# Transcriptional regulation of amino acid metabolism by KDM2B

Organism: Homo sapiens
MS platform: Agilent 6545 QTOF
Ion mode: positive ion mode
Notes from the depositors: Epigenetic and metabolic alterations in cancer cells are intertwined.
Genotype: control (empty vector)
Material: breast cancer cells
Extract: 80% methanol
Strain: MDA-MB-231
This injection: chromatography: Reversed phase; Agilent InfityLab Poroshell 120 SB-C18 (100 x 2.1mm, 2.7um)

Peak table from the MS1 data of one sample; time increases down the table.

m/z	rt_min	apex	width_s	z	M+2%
94.042	9.05	2.5e5	4	-	-
292.209	9.05	2.2e5	4	-	-
229.074	9.05	2.1e5	4	-	-
139.112	9.05	2.0e5	22	-	-
267.044	9.05	1.7e5	4	-	-
764.358	9.05	1.7e5	3	-	-
190.180	9.07	1.3e6	6	-	-
233.190	9.07	9.1e5	6	-	-
276.065	9.07	7.6e5	5	-	-
248.202	9.07	4.4e5	5	-	-
91.055	9.07	3.6e5	3	-	-
286.073	9.07	2.5e5	4	-	-
219.174	9.07	1.7e5	17	-	-
123.080	9.08	2.1e5	7	-	-
466.573	9.09	2.2e5	4	3	-
474.745	9.11	7.8e5	4	2	-
215.070	9.11	5.0e5	10	-	-
699.357	9.11	3.0e5	4	2	-
194.117	9.12	5.1e5	259	-	-
515.169	9.12	2.1e5	6	1	-
714.324	9.13	1.7e5	6	2	-
344.206	9.16	1.8e5	15	-	-
262.201	9.17	3.1e5	8	-	-
453.342	9.17	2.9e5	4	1	-
608.385	9.18	8.4e5	4	1	6
103.076	9.18	8.2e5	97	-	-
313.209	9.18	7.2e5	4	2	-
222.206	9.18	4.7e5	5	-	-
200.183	9.18	1.8e5	6	-	-
123.117	9.19	2.0e5	5	-	-
761.191	9.20	3.3e5	5	1	17
381.602	9.20	2.0e5	5	-	-
209.201	9.20	1.7e5	6	-	-
381.111	9.22	6.2e5	5	1	-
344.254	9.23	2.9e5	3	1	-
838.428	9.23	2.5e5	6	2	-
838.677	9.23	2.0e5	6	-	-
575.293	9.23	1.9e5	5	2	-
139.075	9.25	1.8e5	6	-	-
155.117	9.26	3.0e5	8	-	-
642.189	9.27	1.1e6	10	1	10
104.107	9.27	7.8e5	261	-	-
205.003	9.27	6.1e5	364	-	-
181.038	9.29	4.2e5	159	-	-
355.220	9.29	2.9e5	5	2	-
262.165	9.29	2.7e5	4	-	-
515.169	9.29	2.4e5	6	1	-
745.711	9.31	5.8e5	5	3	-
299.148	9.31	5.6e5	5	-	-
316.175	9.31	4.4e5	6	1	-
174.127	9.31	4.1e5	351	-	-
344.206	9.31	3.3e5	7	1	-
370.202	9.31	1.7e5	5	-	-
197.117	9.31	1.7e5	88	-	-
321.598	9.33	4.3e5	15	-	-
229.191	9.33	3.0e5	8	-	-
136.112	9.33	3.0e5	153	-	-
536.294	9.33	2.1e5	5	2	-
273.216	9.34	1.7e5	5	-	-
318.190	9.36	4.9e5	22	-	-
228.159	9.36	3.3e5	6	-	-
453.040	9.36	2.4e5	5	1	-
720.374	9.37	7.6e5	5	3	-
169.133	9.37	6.1e5	15	-	-
202.143	9.37	3.3e5	8	-	-
111.081	9.37	2.1e5	61	-	-
139.112	9.37	2.1e5	22	-	-
174.988	9.38	4.4e5	40	-	-
101.096	9.38	3.2e5	19	-	-
251.185	9.38	2.4e5	9	-	-
123.080	9.38	2.3e5	15	-	-
245.138	9.39	3.4e5	6	-	-
371.196	9.39	1.7e5	5	-	-
135.080	9.41	6.5e5	17	-	-
280.175	9.41	3.4e5	6	-	-
262.201	9.41	2.2e5	6	-	-
227.127	9.41	1.7e5	58	-	-
335.222	9.44	9.9e5	5	2	-
652.412	9.44	2.9e5	4	-	-
252.197	9.46	6.4e5	5	-	-
107.070	9.46	5.6e5	6	-	-
320.206	9.46	2.6e5	39	-	-
224.166	9.46	1.9e5	3	-	-
809.081	9.47	7.3e5	5	3	-
702.698	9.51	1.4e6	5	3	-
366.201	9.51	9.7e5	4	1	-
288.195	9.51	2.9e5	227	-	-
120.995	9.51	1.7e5	15	-	-
346.222	9.52	4.2e5	7	1	-
161.096	9.52	3.1e5	8	-	-
112.112	9.52	1.8e5	113	-	-
179.063	9.53	1.2e6	39	-	-
377.233	9.53	3.6e5	5	2	-
381.111	9.53	1.9e5	5	1	-
206.011	9.55	4.2e5	9	-	-
453.040	9.55	3.7e5	5	1	-
228.136	9.56	3.0e5	6	-	-
184.081	9.56	2.8e5	11	-	-
439.062	9.56	1.8e5	5	-	-
375.098	9.56	1.8e5	5	-	-
254.102	9.58	8.6e5	4	1	-
282.133	9.58	6.5e5	4	1	-
195.087	9.58	6.0e5	15	-	-
181.071	9.58	5.2e5	7	-	-
290.195	9.58	3.1e5	27	-	-
360.237	9.58	3.0e5	11	-	-
792.453	9.58	2.9e5	5	2	-
266.980	9.58	2.1e5	15	-	-
159.112	9.59	1.4e6	445	-	-
128.107	9.59	4.5e5	228	-	-
169.122	9.59	3.5e5	5	-	-
213.112	9.59	3.2e5	11	-	-
611.271	9.61	9.7e5	5	2	-
117.102	9.61	5.9e5	96	-	-
216.195	9.61	2.9e5	143	-	-
187.126	9.62	1.2e6	265	-	-
420.319	9.62	2.8e5	184	-	-
107.086	9.63	2.2e5	89	-	-
141.091	9.66	4.4e5	17	-	-
113.060	9.66	3.8e5	7	-	-
204.122	9.66	2.8e5	6	-	-
513.147	9.66	1.8e5	5	1	-
232.154	9.67	6.7e5	7	1	-
131.107	9.67	6.6e5	4	-	-
169.086	9.67	6.2e5	3	-	-
151.112	9.68	8.4e5	7	-	-
246.206	9.68	3.9e5	7	-	-
93.070	9.68	3.5e5	8	-	-
123.117	9.68	2.6e5	8	-	-
419.315	9.69	9.5e5	479	-	-
357.235	9.69	8.2e5	4	2	-
125.096	9.69	7.2e5	20	1	-
464.372	9.69	5.0e5	192	-	-
136.021	9.69	3.8e5	17	-	-
404.264	9.69	2.7e5	23	-	-
186.148	9.69	2.4e5	9	-	-
258.170	9.70	2.7e5	7	-	-
213.159	9.70	2.0e5	8	-	-
309.228	9.73	6.6e5	5	1	-
643.341	9.73	1.7e5	4	2	-
211.096	9.74	2.4e5	4	-	-
183.101	9.74	2.0e5	58	-	-
256.153	9.74	1.8e5	6	-	-
139.112	9.75	1.9e5	7	-	-
376.232	9.77	4.7e5	10	1	-
399.246	9.77	2.6e5	5	2	-
129.127	9.77	1.7e5	3	-	-
479.286	9.78	1.4e6	5	1	4
215.127	9.78	3.5e5	13	-	-
348.201	9.78	2.2e5	17	-	-
454.988	9.80	5.8e5	5	1	-
260.185	9.80	5.5e5	13	-	-
555.287	9.80	4.7e5	4	1	-
248.148	9.80	2.4e5	16	-	-
229.143	9.80	1.8e5	6	-	-
400.121	9.81	5.1e5	5	1	-
276.180	9.81	3.5e5	17	-	-
235.169	9.81	3.1e5	131	-	-
377.044	9.81	2.8e5	5	1	-
195.101	9.81	2.7e5	6	-	-
123.080	9.82	3.5e5	50	-	-
120.979	9.82	1.9e5	14	-	-
217.143	9.84	9.1e5	6	-	-
189.112	9.84	5.5e5	7	-	-
203.127	9.84	4.8e5	6	-	-
153.127	9.84	4.5e5	195	-	-
275.057	9.84	2.5e5	6	-	-
191.154	9.85	5.1e5	132	-	-
893.476	9.85	4.2e5	5	2	-
243.087	9.87	4.0e5	5	-	-
296.083	9.87	3.5e5	5	-	-
202.143	9.87	1.7e5	9	-	-
290.159	9.88	2.7e5	8	-	-
188.128	9.89	1.8e5	214	-	-
134.996	9.91	3.6e5	49	-	-
379.248	9.92	5.2e5	5	2	-
174.988	9.92	4.7e5	6	-	-
131.154	9.92	3.4e5	130	-	-
304.175	9.92	1.8e5	8	-	-
206.011	9.93	4.1e5	5	-	-
518.260	9.95	5.2e5	6	2	-
232.180	9.96	1.8e5	21	-	-
120.979	9.97	1.8e5	24	-	-
230.175	9.98	3.9e5	15	-	-
213.148	9.99	2.4e5	23	-	-
195.138	9.99	2.3e5	25	-	-
258.206	9.99	2.3e5	14	-	-
190.143	10.03	3.8e5	6	-	-
402.248	10.03	2.0e5	24	-	-
218.174	10.03	1.9e5	5	-	-
137.096	10.03	1.7e5	50	-	-
173.117	10.04	2.2e5	7	-	-
658.412	10.04	1.7e5	4	1	-
83.086	10.05	3.4e5	162	-	-
135.117	10.05	2.8e5	12	-	-
157.122	10.05	2.4e5	5	-	-
510.045	10.06	7.1e5	5	1	10
478.106	10.06	2.1e5	5	1	-
868.138	10.07	3.5e5	5	3	-
306.190	10.07	2.5e5	19	-	-
